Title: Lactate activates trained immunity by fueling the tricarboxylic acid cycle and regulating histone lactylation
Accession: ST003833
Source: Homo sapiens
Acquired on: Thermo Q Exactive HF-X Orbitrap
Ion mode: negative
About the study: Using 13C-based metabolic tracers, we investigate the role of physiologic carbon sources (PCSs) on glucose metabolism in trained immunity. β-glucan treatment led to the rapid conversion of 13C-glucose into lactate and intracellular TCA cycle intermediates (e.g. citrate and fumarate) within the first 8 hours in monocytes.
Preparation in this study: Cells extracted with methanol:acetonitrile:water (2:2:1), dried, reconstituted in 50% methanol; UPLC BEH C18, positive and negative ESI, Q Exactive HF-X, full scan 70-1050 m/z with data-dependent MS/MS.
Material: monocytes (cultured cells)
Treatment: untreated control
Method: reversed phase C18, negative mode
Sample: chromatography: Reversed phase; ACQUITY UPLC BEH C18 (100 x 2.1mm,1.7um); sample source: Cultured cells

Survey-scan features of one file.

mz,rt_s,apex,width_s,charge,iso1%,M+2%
129.976,577,1.3e4,5,-,-,-
102.957,577,4.4e4,2,-,-,-
104.954,577,1.3e4,5,-,-,-
99.007,578,8.1e3,5,-,-,-
157.012,578,1.2e4,5,-,-,-
124.008,578,9.2e3,7,-,-,-
151.062,578,7.8e3,3,-,-,-
98.025,578,6.7e3,84,-,-,-
75.009,579,1.1e5,7,-,-,-
88.041,579,3.5e4,4,-,-,-
102.020,579,1.4e4,35,-,-,-
72.993,579,1.1e4,20,-,-,-
145.087,579,6.3e3,31,-,-,-
119.035,579,3.6e4,4,-,-,-
151.027,579,6.6e3,5,-,-,-
117.020,581,2.8e4,51,-,-,-
100.934,581,2.3e4,2,-,-,-
151.062,581,8.0e3,2,-,-,-
111.009,581,4.8e3,5,-,-,-
91.004,581,4.5e3,1,-,-,-
88.041,582,3.6e4,7,-,-,-
131.035,582,1.5e4,118,-,-,-
74.025,582,1.2e4,13,-,-,-
75.009,582,9.8e4,7,-,-,-
128.036,582,3.3e4,5,-,-,-
127.015,582,3.0e4,2,-,-,-
116.072,582,2.7e4,28,-,-,-
117.020,582,3.0e4,5,-,-,-
135.032,583,5.5e3,9,-,-,-
119.035,583,3.9e4,5,-,-,-
145.051,583,1.9e4,5,-,-,-
96.960,584,3.0e4,3,-,-,-
99.009,584,6.6e3,5,-,-,-
134.048,584,1.1e4,5,-,-,-
151.062,585,7.5e3,4,-,-,-
102.056,586,5.8e3,115,-,-,-
96.960,587,1.6e4,2,-,-,-
133.015,587,6.7e3,6,-,-,-
88.041,588,3.4e4,2,-,-,-
117.020,588,3.2e4,2,-,-,-
